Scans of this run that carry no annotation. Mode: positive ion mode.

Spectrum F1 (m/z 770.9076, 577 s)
**STRONG** 219.2614 / 233.2612 / 485.4713 / 572.7608 / 591.7816 / 767.8594 / 768.8307
**VERY STRONG** 590.7726 / 752.8967 / 753.8965

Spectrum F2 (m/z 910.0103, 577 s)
**STRONG** 99.1190 / 101.1346 / 108.1284 / 157.1838 / 204.2340 / 262.2964 / 291.3298
**VERY STRONG** 117.1374 / 175.2015 / 233.2631

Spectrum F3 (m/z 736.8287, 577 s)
**WEAK** 101.1088 / 261.2858 / 275.1779 / 415.4617 / 454.4660 / 689.7034 / 701.7989
**MEDIUM** 733.8144 / 734.8436
**VERY STRONG** 736.8308

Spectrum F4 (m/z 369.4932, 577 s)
**STRONG** 81.1020 / 109.1445 / 123.1664 / 243.3036 / 367.2864
**VERY STRONG** 95.1237 / 135.1676 / 147.1742 / 161.1933 / 175.2173

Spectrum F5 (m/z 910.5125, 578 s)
**MEDIUM** 87.0769 / 108.1278 / 157.1841
**STRONG** 99.1186 / 175.2003 / 204.2345 / 262.2952 / 291.3256
**VERY STRONG** 117.1358 / 233.2662

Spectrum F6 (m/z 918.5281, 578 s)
**STRONG** 175.2010 / 244.2606 / 273.2885 / 447.4649 / 505.5270 / 621.6552 / 679.7194 / 795.8541 / 916.9681
**VERY STRONG** 117.1367

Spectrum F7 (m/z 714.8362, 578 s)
**MEDIUM** 87.0788 / 339.4006 / 401.3910 / 416.4624 / 711.7776 / 712.7388 / 712.8036
**STRONG** 415.4612 / 714.8279
**VERY STRONG** 414.4569

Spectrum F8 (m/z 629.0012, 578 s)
**WEAK** 117.1364 / 186.1962 / 215.2292 / 248.2596 / 267.2811 / 317.2938 / 447.4627 / 625.7333 / 626.7446
**VERY STRONG** 629.0006

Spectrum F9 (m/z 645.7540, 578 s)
**MEDIUM** 133.1203 / 147.1386 / 151.0942 / 300.3698 / 330.3787 / 347.3894 / 359.3579
**STRONG** 299.3714 / 643.7399
**VERY STRONG** 329.3730

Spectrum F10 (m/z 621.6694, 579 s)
**MEDIUM** 247.9181 / 380.8880 / 447.4734
**STRONG** 117.1359 / 215.2342 / 389.3978 / 409.4273 / 505.5292 / 619.6814
**VERY STRONG** 619.5976

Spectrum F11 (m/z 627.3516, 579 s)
**STRONG** 186.1934 / 247.9263 / 267.2776 / 273.2881 / 389.3983 / 447.4638 / 621.6523
**VERY STRONG** 248.2595 / 317.2980 / 625.7354

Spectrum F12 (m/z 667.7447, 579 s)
**MEDIUM** 227.2846 / 340.3822 / 495.4630 / 664.8251 / 665.6837 / 665.7546 / 665.8111
**STRONG** 339.3780 / 664.7182
**VERY STRONG** 667.7462

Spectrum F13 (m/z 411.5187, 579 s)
**STRONG** 83.1194 / 95.1208 / 119.1320 / 121.1474 / 147.1629 / 161.1579 / 161.2045 / 177.1893 / 198.2235
**VERY STRONG** 215.2708

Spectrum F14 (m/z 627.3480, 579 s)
**MEDIUM** 186.1950 / 233.2687 / 267.2782 / 344.6992 / 505.5294 / 621.6607 / 627.3430
**STRONG** 117.1360 / 273.2932
**VERY STRONG** 625.7411

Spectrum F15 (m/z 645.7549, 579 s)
**MEDIUM** 109.1426 / 159.1779 / 347.3891 / 642.5740 / 642.7023 / 643.6287 / 643.7263
**STRONG** 299.3681 / 645.7488
**VERY STRONG** 329.3717

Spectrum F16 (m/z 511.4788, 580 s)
**WEAK** 87.0783 / 161.0124 / 266.2065 / 469.3517 / 509.4383 / 509.7760
**MEDIUM** 509.7392 / 511.4813
**STRONG** 508.7708
**VERY STRONG** 142.9933

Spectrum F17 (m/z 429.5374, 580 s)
**WEAK** 163.1754 / 166.1594 / 177.1575 / 206.2039 / 219.2227
**MEDIUM** 164.1489 / 191.1778 / 205.2009
**STRONG** 427.4631
**VERY STRONG** 165.1540

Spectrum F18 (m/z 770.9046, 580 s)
**MEDIUM** 560.7488 / 753.8932 / 754.8953 / 767.8242 / 768.8978
**STRONG** 572.7584 / 591.7780 / 767.8901
**VERY STRONG** 590.7779 / 752.8878

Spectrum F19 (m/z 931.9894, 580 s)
**WEAK** 87.0786 / 563.5932 / 621.6512 / 679.7208 / 737.7830 / 795.8460 / 928.9969
**MEDIUM** 929.5195 / 930.0248
**VERY STRONG** 931.9975

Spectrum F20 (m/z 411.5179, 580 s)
**VERY STRONG** 83.1197 / 97.1023 / 106.0872 / 178.1973 / 187.1817 / 187.2153 / 224.2123 / 272.2325 / 284.1807 / 309.2248

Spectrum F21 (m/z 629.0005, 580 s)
**WEAK** 117.1374 / 157.1828 / 175.1981 / 186.1954 / 267.2795 / 389.4042 / 621.6588 / 625.7308 / 626.7452
**VERY STRONG** 628.9979

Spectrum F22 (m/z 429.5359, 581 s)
**WEAK** 163.1721 / 205.1993 / 247.2621 / 317.3672
**MEDIUM** 164.1472 / 166.1584 / 177.1603 / 191.1793 / 427.4660
**VERY STRONG** 165.1547

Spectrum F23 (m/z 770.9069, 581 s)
**MEDIUM** 572.7544 / 573.7557 / 591.7783 / 754.8849 / 767.8911 / 768.8237 / 768.9014
**STRONG** 590.7684 / 753.8931
**VERY STRONG** 752.8893

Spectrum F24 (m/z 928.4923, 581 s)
**STRONG** 87.0783 / 117.1357 / 175.1993 / 447.4621 / 505.5260 / 563.5940 / 621.6511 / 679.7167 / 737.7859
**VERY STRONG** 928.4943

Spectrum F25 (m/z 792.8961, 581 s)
**WEAK** 87.0811 / 89.0937 / 166.1645 / 513.4720 / 747.7552 / 788.8353 / 788.8849 / 789.8915
**MEDIUM** 101.1109
**VERY STRONG** 792.8990

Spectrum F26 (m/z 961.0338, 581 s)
**WEAK** 117.1356 / 563.5991 / 621.6555 / 931.9911 / 957.5465 / 958.3541
**MEDIUM** 958.0400 / 958.5496 / 959.0484
**VERY STRONG** 961.0267

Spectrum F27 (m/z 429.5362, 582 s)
**WEAK** 233.2429 / 289.3295 / 427.3973
**MEDIUM** 163.1722 / 164.1461 / 166.1584 / 177.1577 / 205.1995
**STRONG** 427.4646
**VERY STRONG** 165.1544

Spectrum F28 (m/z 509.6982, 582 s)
**WEAK** 149.1882 / 161.0120 / 255.3154 / 283.2815 / 295.3364 / 465.5669 / 491.6712
**MEDIUM** 506.7235
**VERY STRONG** 142.9943 / 509.6999

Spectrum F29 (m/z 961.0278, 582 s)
**WEAK** 117.1371 / 157.1820 / 215.2298 / 337.2259 / 795.8428 / 957.5403
**MEDIUM** 958.0448 / 958.5462 / 959.0554
**VERY STRONG** 961.0256

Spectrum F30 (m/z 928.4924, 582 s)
**MEDIUM** 117.1370 / 621.6517
**STRONG** 99.1180 / 505.5244 / 679.7142 / 737.7755 / 907.9594 / 908.4694
**VERY STRONG** 87.0776 / 928.4907

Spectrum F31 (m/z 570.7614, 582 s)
**WEAK** 123.1638 / 156.2003 / 233.2058 / 310.3827 / 534.7213 / 535.7295
**MEDIUM** 164.9852 / 553.7634
**VERY STRONG** 552.7477 / 570.7626

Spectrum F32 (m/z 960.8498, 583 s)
**WEAK** 117.1153 / 389.3289 / 795.6905 / 956.3987 / 957.3578 / 957.8626 / 958.5246
**MEDIUM** 958.3666 / 958.8746
**VERY STRONG** 960.8480

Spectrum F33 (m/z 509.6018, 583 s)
**MEDIUM** 281.3492 / 283.3400 / 310.3700 / 311.3727
**STRONG** 255.2976 / 271.3270
**VERY STRONG** 142.9662 / 254.2948 / 282.3316 / 509.6033

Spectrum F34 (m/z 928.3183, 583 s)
**MEDIUM** 117.1129 / 621.5436 / 679.5897 / 907.7898 / 908.2902
**STRONG** 563.4845 / 737.6425 / 925.8367
**VERY STRONG** 87.0616 / 928.3221

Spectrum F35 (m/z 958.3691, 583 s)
**MEDIUM** 117.1134 / 186.1620 / 389.3287 / 505.4269 / 621.5240 / 737.6453 / 955.8506 / 955.9204 / 956.4048
**VERY STRONG** 958.3723

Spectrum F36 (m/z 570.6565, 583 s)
**WEAK** 285.3534 / 568.5616 / 568.6165
**MEDIUM** 211.1678 / 534.6240 / 553.6437
**STRONG** 266.3357 / 284.3480 / 552.6404
**VERY STRONG** 570.6536

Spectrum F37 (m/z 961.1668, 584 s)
**WEAK** 117.0926 / 621.4092 / 737.4964 / 957.1783 / 957.6784
**MEDIUM** 958.1855 / 958.6914 / 959.1940 / 959.6586
**VERY STRONG** 961.1671

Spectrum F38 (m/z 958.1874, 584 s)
**MEDIUM** 175.1284 / 505.3304 / 563.3829 / 621.4298 / 679.4512 / 795.5411 / 853.5851
**STRONG** 447.2916 / 955.7141
**VERY STRONG** 958.1871

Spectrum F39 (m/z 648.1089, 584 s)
**WEAK** 117.0915 / 215.1437 / 233.1799 / 236.9439 / 409.2738 / 609.4310 / 645.5137
**MEDIUM** 608.4133
**STRONG** 337.1044
**VERY STRONG** 648.1086

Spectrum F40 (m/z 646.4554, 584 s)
**STRONG** 99.0813 / 186.1222 / 215.1583 / 236.9419 / 247.8307 / 267.1785 / 305.8744 / 643.4563
**VERY STRONG** 337.1060 / 608.4271

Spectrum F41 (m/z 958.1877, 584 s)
**MEDIUM** 117.0924 / 175.1330 / 621.4215 / 679.4626 / 737.5066 / 795.5471 / 853.5869 / 955.7144 / 956.2253
**VERY STRONG** 958.1899

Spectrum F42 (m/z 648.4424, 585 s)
**WEAK** 186.1238 / 215.1470 / 267.1790 / 273.1876 / 389.2514 / 608.4227 / 645.4995 / 646.4525
**MEDIUM** 337.1036
**VERY STRONG** 648.4426

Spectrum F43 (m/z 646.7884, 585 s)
**MEDIUM** 505.3307
**STRONG** 175.1311 / 215.1452 / 228.8160 / 244.1608 / 247.8357 / 389.2563 / 644.4987
**VERY STRONG** 337.1075 / 608.4185

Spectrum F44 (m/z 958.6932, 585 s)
**MEDIUM** 117.0917 / 563.3782 / 621.4233 / 679.4620 / 737.5027 / 795.5458 / 955.7028 / 956.2049 / 957.1884
**VERY STRONG** 958.6937

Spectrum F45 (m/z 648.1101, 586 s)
**WEAK** 81.0320 / 175.1301 / 244.1712 / 267.1735 / 447.2963 / 505.3358 / 646.4584
**MEDIUM** 117.0915 / 337.1051
**VERY STRONG** 648.1090

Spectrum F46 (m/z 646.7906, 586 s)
**VERY STRONG** 101.0728 / 117.0920 / 175.1335 / 215.1450 / 233.1781 / 244.1685 / 247.8306 / 267.1829 / 447.2916 / 467.3127

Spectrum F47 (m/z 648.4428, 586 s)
**WEAK** 99.0795 / 117.0915 / 247.8284 / 267.1784 / 505.3356 / 563.3702 / 646.4561
**MEDIUM** 186.1236 / 337.1046
**VERY STRONG** 648.4454

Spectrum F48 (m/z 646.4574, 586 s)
**VERY STRONG** 115.0751 / 117.0913 / 244.1677 / 267.1756 / 273.1853 / 337.1090 / 389.2509 / 505.3369 / 563.3759 / 621.4263

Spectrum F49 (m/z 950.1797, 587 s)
**MEDIUM** 115.0762 / 389.2599 / 505.3354
**STRONG** 175.1344 / 233.1768 / 679.4594 / 945.6521 / 946.6450
**VERY STRONG** 117.0918 / 946.1478

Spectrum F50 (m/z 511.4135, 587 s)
**WEAK** 227.1387 / 253.2591 / 283.2837 / 509.5798
**MEDIUM** 254.2509 / 282.2834 / 508.5832 / 509.5121
**VERY STRONG** 142.9394 / 511.4145

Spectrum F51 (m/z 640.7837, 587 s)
**STRONG** 81.0327 / 175.1322 / 267.1782 / 302.2107 / 389.2480 / 447.2929 / 505.3426 / 638.4230
**VERY STRONG** 117.0927 / 186.1263

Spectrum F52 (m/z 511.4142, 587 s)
**WEAK** 283.2608 / 509.2609 / 509.5862
**MEDIUM** 160.9506 / 254.2500 / 282.2797 / 508.5878 / 509.4995
**STRONG** 511.4126
**VERY STRONG** 142.9394

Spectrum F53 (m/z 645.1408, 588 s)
**STRONG** 81.0330 / 175.1302 / 233.1703 / 389.2527 / 505.3391 / 563.3718 / 621.4166
**VERY STRONG** 117.0920 / 305.8734 / 447.2921

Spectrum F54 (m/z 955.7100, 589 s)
**STRONG** 117.0928 / 389.2506 / 621.4179 / 795.5388 / 853.5886 / 911.6241
**VERY STRONG** 447.2919 / 563.3792 / 679.4609 / 737.4990

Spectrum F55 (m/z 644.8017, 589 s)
**VERY STRONG** 99.0826 / 117.0929 / 186.1257 / 233.1740 / 247.8313 / 267.1755 / 305.8723 / 325.2214 / 467.3125 / 505.3386

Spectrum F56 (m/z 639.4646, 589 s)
**STRONG** 99.0812 / 175.1333 / 302.2088 / 380.2458 / 389.2579 / 447.2960 / 637.5511
**VERY STRONG** 117.0913 / 247.8319 / 267.1803

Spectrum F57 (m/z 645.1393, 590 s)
**STRONG** 157.1223 / 186.1293 / 247.8306 / 389.2535 / 641.4462
**VERY STRONG** 81.0320 / 99.0820 / 447.2992 / 505.3368 / 621.4200

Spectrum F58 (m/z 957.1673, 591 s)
**STRONG** 87.0458 / 447.2938 / 505.3355 / 621.4230 / 853.5887 / 911.6307
**VERY STRONG** 563.3807 / 679.4625 / 737.5035 / 795.5413

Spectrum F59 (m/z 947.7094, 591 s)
**STRONG** 175.1332 / 233.1784 / 244.1683 / 273.1895 / 302.2128 / 563.3753 / 737.5057 / 795.5455 / 945.6549
**VERY STRONG** 117.0919

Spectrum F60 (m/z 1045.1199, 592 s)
**WEAK** 959.6506 / 960.1518 / 962.6741
**MEDIUM** 962.1722
**STRONG** 961.6736
**VERY STRONG** 960.6702 / 961.1686

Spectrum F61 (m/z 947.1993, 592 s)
**STRONG** 273.1855 / 302.2098 / 563.3798 / 795.5526 / 853.5817
**VERY STRONG** 87.0452 / 117.0909 / 175.1331 / 447.2916 / 679.4610

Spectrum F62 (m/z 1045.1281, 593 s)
**WEAK** 959.6531 / 960.1288 / 1042.7439
**MEDIUM** 962.1790 / 962.6745
**STRONG** 961.6742
**VERY STRONG** 960.6703 / 961.1674

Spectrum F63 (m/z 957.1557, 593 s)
**STRONG** 87.0454 / 447.2950 / 505.3353 / 621.4167 / 679.4610 / 937.1404 / 957.1637
**VERY STRONG** 563.3776 / 737.5044 / 795.5474

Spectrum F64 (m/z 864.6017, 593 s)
**WEAK** 101.0747 / 581.4196 / 860.6348
**MEDIUM** 87.0466 / 99.0809 / 215.1677 / 861.6133 / 862.1186 / 862.6336
**VERY STRONG** 864.6016

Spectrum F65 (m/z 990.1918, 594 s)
**WEAK** 960.6735 / 986.1927 / 986.6817
**MEDIUM** 961.1656 / 961.6660 / 986.7344 / 987.2118 / 987.7064
**STRONG** 988.6804
**VERY STRONG** 990.1898

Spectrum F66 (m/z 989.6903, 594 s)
**WEAK** 99.0806 / 960.6861 / 961.6699 / 985.6685
**MEDIUM** 961.1687 / 986.2165 / 986.6948 / 987.2029 / 987.6965
**VERY STRONG** 989.6799

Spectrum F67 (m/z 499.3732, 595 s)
**WEAK** 87.0424 / 115.9669 / 411.3258 / 497.1932 / 497.2474 / 497.2762 / 497.3818
**MEDIUM** 496.5875
**STRONG** 133.0240
**VERY STRONG** 499.3723

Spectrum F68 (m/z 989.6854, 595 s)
**WEAK** 99.0802 / 117.0920 / 157.1229 / 853.6004 / 960.6660 / 961.1707 / 986.6929
**MEDIUM** 987.2030 / 987.7197
**VERY STRONG** 989.6898

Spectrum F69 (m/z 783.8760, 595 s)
**WEAK** 99.0809 / 467.3149 / 781.8788
**MEDIUM** 186.1239 / 255.2331 / 780.6059 / 781.5284 / 781.5958
**STRONG** 782.2251
**VERY STRONG** 783.8773

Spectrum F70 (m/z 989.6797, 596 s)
**WEAK** 117.0908 / 505.3315 / 911.6274 / 961.1516 / 985.6915 / 986.1880 / 986.6954
**MEDIUM** 987.2113 / 987.7128
**VERY STRONG** 989.6862

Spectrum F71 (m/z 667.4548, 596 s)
**WEAK** 175.1321 / 186.1227 / 247.8311 / 389.2527 / 409.2708 / 621.4152 / 663.4611 / 665.5583
**MEDIUM** 665.4653
**VERY STRONG** 667.4576

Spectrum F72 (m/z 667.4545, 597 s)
**WEAK** 81.0313 / 175.1321 / 267.1813 / 302.2082 / 429.2875 / 664.4605 / 665.5555
**MEDIUM** 117.0923 / 621.4151
**VERY STRONG** 667.4558

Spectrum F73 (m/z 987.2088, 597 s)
**MEDIUM** 117.0922 / 505.3260 / 563.3746 / 621.4193 / 679.4668 / 737.4958 / 983.6655 / 984.7008 / 985.2166
**VERY STRONG** 987.2091

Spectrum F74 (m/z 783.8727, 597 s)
**WEAK** 244.1650 / 363.9141 / 467.8159 / 780.6540
**MEDIUM** 87.0437 / 781.5544 / 781.6141 / 781.8951 / 782.2205
**VERY STRONG** 783.8749

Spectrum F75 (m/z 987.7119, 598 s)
**MEDIUM** 81.0332 / 117.0917 / 389.2508 / 563.3726 / 621.4235 / 983.7284 / 986.2100
**STRONG** 99.0820 / 985.2379
**VERY STRONG** 987.7133

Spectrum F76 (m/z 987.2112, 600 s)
**MEDIUM** 99.0829 / 233.1712 / 447.2946 / 621.4222 / 737.5049 / 795.5449 / 853.5884 / 984.7334
**STRONG** 679.4608
**VERY STRONG** 987.2150

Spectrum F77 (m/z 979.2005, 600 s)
**MEDIUM** 99.0822 / 115.0763 / 117.0933 / 233.1796 / 621.4243 / 737.5096
**STRONG** 974.6709 / 976.1750
**VERY STRONG** 975.1689 / 975.6711

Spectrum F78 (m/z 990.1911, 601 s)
**WEAK** 563.3835 / 737.5056 / 795.5446 / 986.2001 / 986.7012
**MEDIUM** 987.2148 / 987.7162 / 988.2162 / 988.6782
**VERY STRONG** 990.1923

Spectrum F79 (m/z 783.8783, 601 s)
**WEAK** 175.1337 / 233.1776 / 447.2946 / 737.5051 / 780.6275 / 781.6001
**MEDIUM** 781.5370 / 781.8896 / 782.2300
**VERY STRONG** 783.8777

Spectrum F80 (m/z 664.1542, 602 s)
**STRONG** 233.1780 / 325.2264 / 409.2675 / 467.3153 / 505.3381 / 563.3755
**VERY STRONG** 117.0924 / 389.2520 / 447.2978 / 621.4193

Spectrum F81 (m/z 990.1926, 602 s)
**WEAK** 563.3784 / 679.4590 / 795.5469 / 986.1865 / 986.6910
**MEDIUM** 987.2115 / 987.7136 / 988.2161 / 988.6789
**VERY STRONG** 990.1914

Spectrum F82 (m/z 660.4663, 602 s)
**STRONG** 81.0319 / 99.0808 / 389.2574 / 447.2928 / 496.3305 / 621.4277 / 657.4435
**VERY STRONG** 117.0920 / 175.1343 / 467.3094

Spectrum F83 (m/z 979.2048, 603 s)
**STRONG** 87.0464 / 115.0753 / 175.1320 / 233.1758 / 244.1704 / 273.1904 / 737.5042 / 975.6664
**VERY STRONG** 117.0921 / 975.1684

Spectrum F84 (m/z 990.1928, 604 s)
**WEAK** 563.3779 / 621.4208 / 679.4605 / 986.1923 / 986.6920 / 988.2175
**MEDIUM** 987.2131 / 987.7151 / 988.6749
**VERY STRONG** 990.1927

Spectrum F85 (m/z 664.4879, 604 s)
**STRONG** 175.1351 / 186.1234 / 233.1759 / 305.8714 / 389.2535 / 447.2919 / 505.3348 / 563.3810
**VERY STRONG** 117.0921 / 621.4236

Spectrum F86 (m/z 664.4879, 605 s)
**STRONG** 117.0916 / 186.1245 / 267.1767 / 563.3749
**VERY STRONG** 81.0324 / 247.8306 / 305.8744 / 389.2511 / 447.2944 / 505.3361

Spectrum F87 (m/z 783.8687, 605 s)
**WEAK** 117.0932 / 255.2330 / 409.2704 / 467.8133 / 496.3325 / 780.5179 / 781.6276
**MEDIUM** 781.8867 / 782.2260
**VERY STRONG** 783.8775

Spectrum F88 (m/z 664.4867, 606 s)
**STRONG** 215.1476 / 244.1697 / 389.2577 / 409.2676 / 438.2877 / 505.3354
**VERY STRONG** 117.0912 / 247.8313 / 305.8738 / 447.2938

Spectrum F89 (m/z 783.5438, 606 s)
**WEAK** 175.1361 / 389.2652 / 496.3288
**MEDIUM** 117.0911 / 255.2330 / 409.2705 / 781.5770 / 781.6392 / 781.8943
**VERY STRONG** 783.5415

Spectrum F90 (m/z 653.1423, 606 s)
**WEAK** 81.0324 / 166.1295 / 206.1405
**MEDIUM** 117.0919 / 175.1342 / 215.1472 / 338.1073 / 389.2525 / 651.5588
**VERY STRONG** 337.1066

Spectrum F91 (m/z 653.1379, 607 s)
**WEAK** 99.0817 / 157.1251 / 447.2910 / 485.3404 / 651.4581 / 651.5005 / 651.5482
**MEDIUM** 117.0916 / 338.1087
**VERY STRONG** 337.1049

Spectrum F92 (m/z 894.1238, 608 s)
**WEAK** 157.1255 / 159.1457 / 207.1399 / 850.5668 / 891.7283
**MEDIUM** 539.2462 / 891.1481 / 891.6492 / 892.1335
**VERY STRONG** 894.1185

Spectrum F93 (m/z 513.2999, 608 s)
**MEDIUM** 99.0416 / 160.9486 / 177.1165 / 388.2334 / 510.2722 / 510.5738 / 511.1686 / 511.3611
**STRONG** 513.3014
**VERY STRONG** 142.9368

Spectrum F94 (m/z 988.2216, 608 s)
**MEDIUM** 563.3806 / 986.1813
**STRONG** 621.4213 / 679.4630 / 737.5043 / 795.5488 / 853.5865 / 911.6242 / 986.6845
**VERY STRONG** 988.2167

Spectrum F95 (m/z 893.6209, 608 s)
**WEAK** 229.1455 / 597.4198 / 842.2587
**MEDIUM** 613.4188 / 615.2608 / 841.5941 / 891.1357
**STRONG** 539.2468 / 891.6536
**VERY STRONG** 893.6179

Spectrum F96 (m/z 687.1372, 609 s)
**WEAK** 683.9604
**MEDIUM** 99.0807 / 667.7963 / 668.1436 / 683.4343 / 684.4800 / 685.5178
**STRONG** 667.4589
**VERY STRONG** 685.4376 / 687.1431

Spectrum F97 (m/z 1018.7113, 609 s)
**WEAK** 853.5965 / 1015.3398
**MEDIUM** 990.1894 / 990.6944 / 1015.2177 / 1015.7205 / 1016.2358 / 1016.7498
**STRONG** 989.6848
**VERY STRONG** 1018.7070

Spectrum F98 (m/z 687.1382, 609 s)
**WEAK** 81.0303 / 175.1323 / 375.2580 / 667.7935 / 685.5171 / 685.5397
**MEDIUM** 684.4950 / 685.3762
**STRONG** 687.1305
**VERY STRONG** 685.4382

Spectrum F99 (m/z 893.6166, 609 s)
**WEAK** 351.2050 / 613.4047 / 823.5424
**MEDIUM** 540.2507 / 889.6440 / 890.6594 / 891.6348 / 891.7017
**STRONG** 539.2419
**VERY STRONG** 893.6254

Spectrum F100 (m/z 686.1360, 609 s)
**MEDIUM** 99.0820 / 117.0916 / 273.1869 / 402.9413 / 438.2867 / 445.2741 / 667.4709 / 679.4556 / 683.4681
**VERY STRONG** 686.1303

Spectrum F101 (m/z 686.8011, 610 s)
**WEAK** 81.0319 / 101.0726 / 117.0919 / 684.8068 / 684.8834
**MEDIUM** 505.3234 / 668.1331 / 684.4690 / 685.1575
**VERY STRONG** 686.8026

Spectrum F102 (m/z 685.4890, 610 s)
**STRONG** 175.1388 / 445.2760 / 447.2941 / 667.7817 / 679.1381
**VERY STRONG** 117.0923 / 228.1548 / 661.4446 / 667.4612 / 668.1223

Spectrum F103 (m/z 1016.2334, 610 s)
**STRONG** 99.0825 / 175.1342 / 186.1211 / 447.3000 / 913.6492 / 989.7066 / 1013.2377 / 1013.7554 / 1014.6414
**VERY STRONG** 1016.2353

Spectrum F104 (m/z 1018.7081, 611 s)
**WEAK** 679.4662 / 989.6978 / 990.2051 / 995.1846 / 1015.2278 / 1017.1678
**MEDIUM** 1015.7236 / 1016.2262 / 1016.7267
**VERY STRONG** 1018.7111

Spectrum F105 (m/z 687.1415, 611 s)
**WEAK** 115.0783 / 264.1879 / 302.2048 / 380.2452 / 380.7517 / 667.4725 / 684.4999 / 684.8035
**STRONG** 685.4409
**VERY STRONG** 687.1392

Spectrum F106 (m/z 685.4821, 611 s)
**STRONG** 117.0890 / 505.3491 / 659.7911
**VERY STRONG** 101.0979 / 186.1233 / 215.1481 / 267.1812 / 389.2498 / 683.4339 / 683.5165

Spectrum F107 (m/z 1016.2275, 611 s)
**MEDIUM** 337.1059 / 678.4470 / 679.4550 / 795.5756 / 911.6156 / 1012.6942 / 1012.7489 / 1014.2108
**STRONG** 621.4236
**VERY STRONG** 1016.2271

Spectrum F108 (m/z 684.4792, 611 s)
**STRONG** 99.0863 / 108.0939 / 115.0753 / 455.8255 / 563.3984 / 664.4914 / 682.4663
**VERY STRONG** 117.0933 / 681.5797 / 682.5756

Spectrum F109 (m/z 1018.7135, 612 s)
**WEAK** 87.0457 / 117.0930 / 621.4196 / 737.4895 / 989.6901 / 1015.2112
**MEDIUM** 1015.7275 / 1016.2371 / 1016.7387
**VERY STRONG** 1018.7119

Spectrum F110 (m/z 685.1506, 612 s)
**STRONG** 175.1321 / 247.8288 / 351.2202 / 364.2454 / 389.2501 / 679.4609 / 682.2056 / 683.5426
**VERY STRONG** 117.0948 / 305.8779

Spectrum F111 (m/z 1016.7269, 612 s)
**MEDIUM** 271.1493 / 737.5012 / 796.5439 / 911.6384 / 1014.7665
**STRONG** 389.2499 / 563.3795 / 621.4202
**VERY STRONG** 1015.2269 / 1016.7292

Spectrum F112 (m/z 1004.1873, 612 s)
**WEAK** 323.6858
**MEDIUM** 117.0944 / 563.3744 / 980.6808 / 999.7231 / 1000.7094 / 1001.1953 / 1001.7324 / 1002.2147
**VERY STRONG** 1004.1823

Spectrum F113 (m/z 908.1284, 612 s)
**MEDIUM** 152.1660 / 863.5764 / 864.5916 / 903.6294 / 905.1378 / 905.7056
**STRONG** 738.5563 / 904.1234 / 905.6384
**VERY STRONG** 908.1212

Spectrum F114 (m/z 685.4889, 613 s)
**STRONG** 115.0758 / 157.1053 / 421.9626 / 496.3323 / 683.4391
**VERY STRONG** 81.0322 / 157.1214 / 233.1743 / 244.1608 / 447.2982

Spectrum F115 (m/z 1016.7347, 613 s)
**MEDIUM** 117.0912 / 564.3906 / 679.4534 / 795.5607 / 853.5907 / 989.7167 / 1013.7194
**STRONG** 87.0440 / 175.1325
**VERY STRONG** 1016.7347

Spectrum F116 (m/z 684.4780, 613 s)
**STRONG** 248.1633 / 371.2375 / 561.3624 / 684.4739
**VERY STRONG** 117.0911 / 186.1251 / 244.1674 / 325.2191 / 397.2698 / 681.5854

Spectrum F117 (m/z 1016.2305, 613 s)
**WEAK** 87.0449
**MEDIUM** 679.4552 / 737.4978 / 795.5360 / 853.5933 / 911.6323 / 969.6442 / 1013.2357 / 1013.7477
**VERY STRONG** 1016.2336

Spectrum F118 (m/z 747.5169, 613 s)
**WEAK** 744.1693 / 744.8495
**MEDIUM** 327.2271 / 419.2527 / 704.5237 / 745.5679 / 745.6287
**STRONG** 702.5098 / 703.5166
**VERY STRONG** 701.5078

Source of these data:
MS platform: maXis
Run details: run type: blank
Study: Danone fermentation study
